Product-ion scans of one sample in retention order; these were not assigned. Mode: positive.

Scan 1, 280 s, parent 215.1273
strong (>30%): 105.0550
medium (5-30%): 106.0501 123.0650 129.0615 145.9537 157.0992 185.0966 197.1250 209.9471
weak (<5%): 192.9776

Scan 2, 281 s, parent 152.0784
strong (>30%): 84.9597 102.0464 111.1164 114.0382 124.0446 125.0027 129.0610 133.0105 134.9831 138.0676 141.0660 147.0208 149.1257 150.0739

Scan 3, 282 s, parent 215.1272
strong (>30%): 105.0542
medium (5-30%): 97.0644 105.1414 185.1014 186.9924 193.0019 193.9474 203.9534 206.0944 215.1281
weak (<5%): 110.1237

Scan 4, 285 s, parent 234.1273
strong (>30%): 84.9599 134.9392 157.0197 164.0550 176.9576 184.9505 185.9251 188.9753 196.1054 205.1182 207.0502 213.9135 232.1285
medium (5-30%): 213.9710

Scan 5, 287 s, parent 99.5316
strong (>30%): 87.0032 88.0237 97.0066 97.0276
medium (5-30%): 80.9922 92.0686

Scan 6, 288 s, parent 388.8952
strong (>30%): 368.8798 386.8982 387.1323 388.8965
medium (5-30%): 244.1211 274.8927 298.8388 311.8717 314.8494 342.2241 352.8685 354.8838 369.8833 370.8833

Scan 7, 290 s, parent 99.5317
strong (>30%): 88.0226 97.0296
medium (5-30%): 90.9006

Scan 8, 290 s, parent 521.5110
strong (>30%): 498.4908 507.4987
medium (5-30%): 89.0245 147.1040 161.1169 203.0627 329.9726 395.4764 427.3324 451.5009 480.4762 482.9232 486.1301 508.0040

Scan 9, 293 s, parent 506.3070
strong (>30%): 506.3057
medium (5-30%): 103.0750 117.0898 133.0857 147.1008 503.2930 503.7988
weak (<5%): 175.1335 177.1125 180.1056 181.0812 224.1328 247.9314 483.2566

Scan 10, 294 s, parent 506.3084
strong (>30%): 506.3036
medium (5-30%): 117.0902 131.1073 147.1011 177.1147 235.1366 284.8571 306.2777 320.9964 377.8786 445.9483 452.7866 498.4900 504.2449

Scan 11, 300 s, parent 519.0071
strong (>30%): 404.4927 507.5013 517.3085
medium (5-30%): 270.9133 333.8174 348.9745 368.9810 386.4775 395.4824 434.5028 451.4922 454.9428 469.8362 498.4877

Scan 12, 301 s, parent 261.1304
strong (>30%): 261.1317
medium (5-30%): 194.9089 216.1311 241.1093 242.9250 248.9388
weak (<5%): 82.8848 202.9788

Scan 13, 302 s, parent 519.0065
strong (>30%): 451.4873 507.4951
medium (5-30%): 183.0854 184.0757 245.1032 308.8345 394.8264 419.2301 420.1070 454.9440 498.4883 510.7950 513.2987 517.2761

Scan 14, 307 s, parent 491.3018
strong (>30%): 491.2979
medium (5-30%): 117.0900 133.0849 147.1008 151.0819 177.0997 207.0548 223.1358 265.1069 319.1888 404.7956 461.2679 476.9057 488.7918

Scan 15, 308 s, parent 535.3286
strong (>30%): 535.3227
medium (5-30%): 89.0601 214.1050 232.1229 235.8987 285.3579 296.8356 366.8364 403.2386 436.8270 506.8174 532.3238 533.3019 533.5925

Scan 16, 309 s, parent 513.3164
strong (>30%): 451.5005 507.4943 513.3184
medium (5-30%): 82.9911 103.0736 117.0918 171.1430 201.1243 407.2380 421.0765 482.0258 493.3725 498.4804 499.1376

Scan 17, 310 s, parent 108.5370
strong (>30%): 78.9925 87.0008 89.9801 90.9476

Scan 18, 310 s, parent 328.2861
strong (>30%): 328.2847
medium (5-30%): 116.0695 117.0708 256.8851 290.8972 305.8776 308.9071 310.9094
weak (<5%): 102.0574 129.0498 278.9174 294.9212 300.9005 307.1521

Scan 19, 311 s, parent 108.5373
strong (>30%): 88.5113 98.5122 99.5315
medium (5-30%): 89.9525

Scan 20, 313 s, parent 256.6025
strong (>30%): 91.0546 98.9743 144.9064 160.0465 162.0079 236.0865 245.0937 251.0685 253.0780
medium (5-30%): 200.9247 218.9292 233.0510 234.9566 254.9557

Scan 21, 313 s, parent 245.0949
strong (>30%): 245.0971
medium (5-30%): 95.0866 135.0761 192.9437 214.1517 223.1573 226.0233
weak (<5%): 130.0514

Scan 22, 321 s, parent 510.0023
strong (>30%): 498.4944 507.5000
medium (5-30%): 133.0864 147.0998 187.1202 191.1283 222.1460 238.1595 321.9301 335.1866 393.1797 433.9563 498.5958 507.2853

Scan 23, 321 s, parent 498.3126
strong (>30%): 498.3068
medium (5-30%): 103.0745 133.0884 147.1019 173.1305 353.8607 378.7916 495.3232 495.8035
weak (<5%): 161.1234 228.1276 285.8579 357.2746 395.8429

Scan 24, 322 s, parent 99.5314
strong (>30%): 79.0169 88.0232 97.0285

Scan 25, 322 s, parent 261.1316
strong (>30%): 261.1335
medium (5-30%): 133.0754 194.9326 214.9218 239.9348 249.1133 251.1554
weak (<5%): 187.9106 230.9584 241.1663

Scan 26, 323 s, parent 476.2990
strong (>30%): 476.2964
medium (5-30%): 89.0611 117.0929 134.1085 173.0888 231.1364 293.1489 302.9126 333.1894 380.8907 410.1372 423.7371 428.8381 435.8692

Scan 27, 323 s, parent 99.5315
strong (>30%): 79.0164 88.0221 97.0305

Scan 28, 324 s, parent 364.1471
strong (>30%): 190.9541 341.1318 359.1399
medium (5-30%): 136.9211 154.9319 172.9430 264.9191 289.9200 323.1205 326.8712 343.1232 344.1442 344.8777 360.1427

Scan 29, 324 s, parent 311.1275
strong (>30%): 142.9383 311.1269
medium (5-30%): 143.9493 170.0577 173.1162 206.8825 244.8808 250.8980 276.9076 278.9273 290.9034 294.2823 304.9008 309.2059

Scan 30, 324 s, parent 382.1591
strong (>30%): 190.9518 323.1189 341.1336 359.1407 364.1460 377.1524
medium (5-30%): 136.9237 172.9418 194.9386 305.1067 343.1385 360.1363 363.1422 378.1509

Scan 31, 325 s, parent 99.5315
strong (>30%): 88.0226
medium (5-30%): 79.0172 80.0192 88.1084 91.0301 97.0267
weak (<5%): 90.1002

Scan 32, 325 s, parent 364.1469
strong (>30%): 172.9431 190.9547 208.9644 341.1318 342.1295 359.1430
medium (5-30%): 136.9242 151.0972 221.9279 238.9143 306.9935 326.8684 344.8807 345.1189

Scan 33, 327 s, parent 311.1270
strong (>30%): 311.1271
medium (5-30%): 135.0780 142.9367 169.0649 217.0767 227.0687 256.8798 262.9034 275.8897 291.9078 292.9109 296.1499 303.2490 308.8997

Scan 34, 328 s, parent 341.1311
strong (>30%): 341.1304
medium (5-30%): 154.9299 190.9532 208.9636 268.2655 289.9045 305.1057 323.1238 328.9641 339.1235
weak (<5%): 174.9435 259.0884 323.2531 339.2631

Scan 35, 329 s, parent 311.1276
strong (>30%): 299.9109 308.9084 311.1250
medium (5-30%): 112.0801 117.9974 142.9369 150.0636 202.0998 238.8685 249.0691 278.9428 281.8690 283.1465 290.8961

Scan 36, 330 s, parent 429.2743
strong (>30%): 429.2740
medium (5-30%): 107.0923 203.0746 233.0725 279.8525 311.7911 317.8476 344.1397 346.2152 370.1565 378.0138 407.9870 410.8411 412.1814

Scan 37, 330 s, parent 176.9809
strong (>30%): 158.9681 176.9806
medium (5-30%): 134.0130 141.9628 142.9842 146.9504 156.9941 159.0049 166.1656 170.9599 174.9714

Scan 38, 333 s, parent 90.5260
strong (>30%): 88.0226
medium (5-30%): 78.9531 79.0164

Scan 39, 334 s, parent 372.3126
strong (>30%): 372.3094
medium (5-30%): 85.0277 95.0828 153.0664 160.0536 201.0341 225.0936 266.1765 268.2656 273.0876 293.7808 318.8714 340.8076 362.9991

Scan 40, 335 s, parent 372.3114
strong (>30%): 372.3088
medium (5-30%): 85.0169 114.0075 218.9831 227.0536 227.0794 247.1356 258.2792 268.2623 291.0237 313.2381 319.9959 359.8095 370.1928

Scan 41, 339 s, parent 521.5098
strong (>30%): 250.9111 498.4894 507.4987 507.9962 516.5065
medium (5-30%): 116.0621 259.9368 434.1665 451.5083 480.4813 483.9694 498.5685 511.9392 514.9627

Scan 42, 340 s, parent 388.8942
strong (>30%): 310.9050 314.8419 316.8580 352.8711 368.8798 388.8963
medium (5-30%): 261.9110 262.9164 321.8871 337.8932 363.2497 370.8715 386.8907 386.9839

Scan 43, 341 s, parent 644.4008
strong (>30%): 644.4019
medium (5-30%): 75.0431 103.0776 147.1023 428.8330 479.2418 488.1990 542.7059 559.2839 624.7527 627.7682 634.3748 641.8954 642.4546

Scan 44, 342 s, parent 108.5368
strong (>30%): 81.5214 90.5248 97.0271 98.5108 99.5325 102.5344 108.5358
medium (5-30%): 100.0378 101.5267
weak (<5%): 78.9386

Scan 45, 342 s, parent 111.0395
strong (>30%): 79.0196 88.0229 91.0237 97.0301 99.0129
medium (5-30%): 74.9317 100.0114 100.0540 101.0263 104.8818
weak (<5%): 98.0325

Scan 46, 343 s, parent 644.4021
strong (>30%): 644.4049
medium (5-30%): 103.0793 133.1520 293.2071 311.1474 391.8188 437.2433 479.2469 527.4794 529.2737 622.9979 641.9130 642.3779 642.4355

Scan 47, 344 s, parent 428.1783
strong (>30%): 405.1613 423.1697 428.1779
medium (5-30%): 258.9951 351.1269 369.1388 387.1523 388.1537 406.1642 406.1912 407.1611 409.1522 417.0159 424.1804

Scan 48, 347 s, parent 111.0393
strong (>30%): 97.0294
medium (5-30%): 77.9990 80.0215 90.9644

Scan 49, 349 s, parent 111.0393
strong (>30%): 88.0214 92.9491 97.0290 99.0151

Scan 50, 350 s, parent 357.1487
strong (>30%): 357.1466
medium (5-30%): 156.9646 218.9585 275.1570 282.2838 290.8965 299.9117 300.8650 320.9134 333.0410 341.2937 355.1583 355.2608 355.3756

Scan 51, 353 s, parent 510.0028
strong (>30%): 161.1167 480.4920 498.4985 498.9970 507.5040 508.0014
medium (5-30%): 175.9992 239.0129 249.0870 331.1368 420.7180 429.9910 440.8206 450.3576

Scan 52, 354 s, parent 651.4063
strong (>30%): 651.4089
medium (5-30%): 101.0994 117.0915 161.1227 295.8788 357.1518 438.9326 458.8189 518.7974 560.3002 578.4266 638.6014 648.3658 648.8701

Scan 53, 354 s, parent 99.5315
strong (>30%): 88.0238 97.0282
medium (5-30%): 78.9963 79.0170 82.0122
weak (<5%): 97.0634

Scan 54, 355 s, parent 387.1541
strong (>30%): 254.8817 258.9702 277.0053 287.1240 296.0220 316.8527 333.8498 341.0084 351.1288 368.8818 369.1386 370.8877 380.3624 387.1522

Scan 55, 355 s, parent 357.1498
strong (>30%): 282.2811 357.1490
medium (5-30%): 193.1180 193.9469 224.8907 238.1346 257.0645 271.9695 279.8902 308.9149 320.8998 329.8882 337.9080 345.0609

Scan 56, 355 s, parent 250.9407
strong (>30%): 214.9168 234.9496 249.2052 250.9436
medium (5-30%): 84.9555 94.0728 149.1287 155.9231 183.8942 195.9096 198.9281 216.9473 223.9304 239.9298

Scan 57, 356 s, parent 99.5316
strong (>30%): 79.0182 88.0222 97.0290
medium (5-30%): 82.0139 97.9927
weak (<5%): 79.0828

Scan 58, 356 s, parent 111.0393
strong (>30%): 79.0208 88.0228 97.0297 100.0328
medium (5-30%): 79.0596 82.1016

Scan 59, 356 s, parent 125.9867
strong (>30%): 106.9655 117.9316

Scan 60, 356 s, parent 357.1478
strong (>30%): 224.8997 262.9169 333.9269 357.1489
medium (5-30%): 84.0574 96.0840 136.0083 239.9364 259.1199 283.2964 311.1805 348.0268 355.1488 355.2631

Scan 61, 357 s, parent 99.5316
strong (>30%): 88.0239 97.0287
medium (5-30%): 79.0162 80.9981 87.9265 91.9345

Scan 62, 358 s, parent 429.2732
strong (>30%): 429.2777
medium (5-30%): 188.0967 284.1686 318.3179 347.2086 355.1452 369.1361 377.1403 387.1492 388.8586 399.8696 406.0105 412.8622 426.8347

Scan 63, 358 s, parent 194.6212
strong (>30%): 176.9808
medium (5-30%): 131.0012 137.1317 176.8717 188.9661

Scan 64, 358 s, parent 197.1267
strong (>30%): 85.1027 148.0848 159.1000 171.0100 173.0963 178.0017 183.0284 194.9920
medium (5-30%): 151.0408 161.0855 165.0052

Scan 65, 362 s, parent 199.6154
strong (>30%): 131.0043 131.9727 158.9753 177.0213 180.1012 185.0109 194.9041 195.0188
medium (5-30%): 128.1255

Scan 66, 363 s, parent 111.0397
strong (>30%): 79.0175 87.0032 88.0227 91.0261 97.0278 100.0311

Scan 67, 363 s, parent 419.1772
strong (>30%): 401.1670 419.1768
medium (5-30%): 222.9723 268.8701 277.0056 341.2673 365.1528 383.1509 402.1720
weak (<5%): 297.0439 368.3916 374.1884 386.1635 387.0257

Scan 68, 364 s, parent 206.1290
strong (>30%): 85.1019 99.9946 149.0184 165.1119 171.0339 182.1139 185.1234 188.0792 189.0538 200.9637 202.0405
medium (5-30%): 171.1455 194.9031

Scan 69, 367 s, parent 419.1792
strong (>30%): 419.1762
medium (5-30%): 341.2657 365.1454 383.1535 401.1636
weak (<5%): 222.9729 240.9845 258.9908 277.0099 291.0180 295.0129 367.1371 370.1899 402.1716

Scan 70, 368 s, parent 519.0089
strong (>30%): 189.0461 317.1890 341.1156 442.4801 454.9382 456.3915 498.4916 503.4030 507.5103 507.9834 516.4122 517.3737 517.4091
medium (5-30%): 433.4851

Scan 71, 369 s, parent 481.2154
strong (>30%): 481.2141
medium (5-30%): 225.1577 241.1423 243.1607 261.1716 269.1747 287.1919 331.2160 350.2232 357.2346 375.2379 401.2469 419.2656 420.2746

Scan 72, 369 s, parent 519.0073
strong (>30%): 386.4773 462.8180 498.5003 507.4981 516.4057 517.4096
medium (5-30%): 95.0881 152.0633 247.9318 348.8632 381.8582 387.2240 480.5138 505.9417

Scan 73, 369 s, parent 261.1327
strong (>30%): 261.1310
medium (5-30%): 174.0512 192.8818 202.9516 203.0555 250.9497
weak (<5%): 243.2140

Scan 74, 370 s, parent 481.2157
strong (>30%): 481.2150
medium (5-30%): 243.1599 261.1730 287.1863 331.2159 357.2276 375.2421 401.2550 419.2736
weak (<5%): 233.0723 259.1601 279.1908 376.2496 402.2596

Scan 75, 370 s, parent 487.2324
strong (>30%): 487.2325
medium (5-30%): 89.0587 174.8983 227.9031 259.1243 329.3713 339.3997 361.1352 400.8578 400.8946 426.2387 440.2317 465.1366 485.2083

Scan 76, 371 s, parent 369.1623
strong (>30%): 190.9512 369.1615
medium (5-30%): 154.9299 161.0597 172.9437 192.9488 208.9647 289.1345 296.2953 312.8395 335.1249 345.2177 346.0311 351.1444

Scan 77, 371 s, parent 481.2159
strong (>30%): 481.2145
medium (5-30%): 243.1652 244.1678 261.1796 269.1721 287.1869 331.2140 375.2379 401.2637 402.2619 419.2610 421.4955 446.8660 478.4672

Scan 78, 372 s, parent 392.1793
strong (>30%): 190.9508 369.1573 387.1758
medium (5-30%): 93.0674 136.9178 172.9426 199.0732 214.1099 333.1422 351.1300 352.8740 359.8649 370.1597 371.1555

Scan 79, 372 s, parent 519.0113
strong (>30%): 274.1111 374.1918 393.1604 446.3132 451.4810 454.9294 472.2311 498.4979 499.5004 502.6871 505.6910 507.5099 516.8688 517.3932

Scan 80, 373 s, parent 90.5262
strong (>30%): 79.0170 79.0670 87.9803 88.0221
medium (5-30%): 79.0397 79.0836

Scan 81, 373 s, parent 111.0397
strong (>30%): 88.0232 97.0304
medium (5-30%): 92.9578 108.9624

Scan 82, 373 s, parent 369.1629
strong (>30%): 190.9534 369.1621
medium (5-30%): 136.9232 172.9415 208.9695 233.0654 237.9565 248.9366 273.8817 296.3022 333.1433 344.6617 345.2148 352.8756

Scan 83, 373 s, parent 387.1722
strong (>30%): 369.1616 387.1704
medium (5-30%): 172.9423 190.9507 208.9633 292.9202 314.8504 351.1604 369.1102 370.8871 371.1702 376.9061 378.1186 385.1826

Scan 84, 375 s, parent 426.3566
strong (>30%): 426.3587
medium (5-30%): 85.0305 96.0912 154.0253 368.8691 369.1636 387.9886 390.6995 401.1745 405.9870 407.1266 415.2010 424.0212 424.5124

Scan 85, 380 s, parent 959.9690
strong (>30%): 959.9662
medium (5-30%): 377.1058 523.2850 558.7579 627.7833 644.3614 646.6973 656.6011 670.6025 780.4393 817.5767 887.7167 902.6071 914.0181

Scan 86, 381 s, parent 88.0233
strong (>30%): 79.0160 88.0221
medium (5-30%): 75.4789

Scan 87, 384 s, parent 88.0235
strong (>30%): 79.5212 88.0235

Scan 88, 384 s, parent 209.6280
strong (>30%): 109.1000 131.0016 149.0125 171.2173 189.1148 193.1953 197.0314 198.1189
medium (5-30%): 162.9791 172.0212 180.1130 181.0277 188.9746 196.1983

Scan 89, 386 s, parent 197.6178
strong (>30%): 149.0099 167.0235 178.9793 195.1155
medium (5-30%): 84.9575 123.1172 126.0688 130.9976 151.9574 161.0860 168.8636 174.9727 186.1081 189.1167

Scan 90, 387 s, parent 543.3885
strong (>30%): 543.3842
weak (<5%): 89.0618 233.0709 263.0797 339.9751 360.3793 395.4885 398.8430 468.9879 475.8894 494.8844 498.8464 507.9865 541.1554

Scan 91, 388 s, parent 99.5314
strong (>30%): 79.0173 88.0229 97.0247

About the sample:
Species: Homo sapiens
Instrument: maXis
Material: facial skin swab
Clinical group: healthy
Method: C18 reverse phase, ESI positive, maXis
Extract: ethanol-water 1:1
Dataset: Shiseido skin samples
Accession: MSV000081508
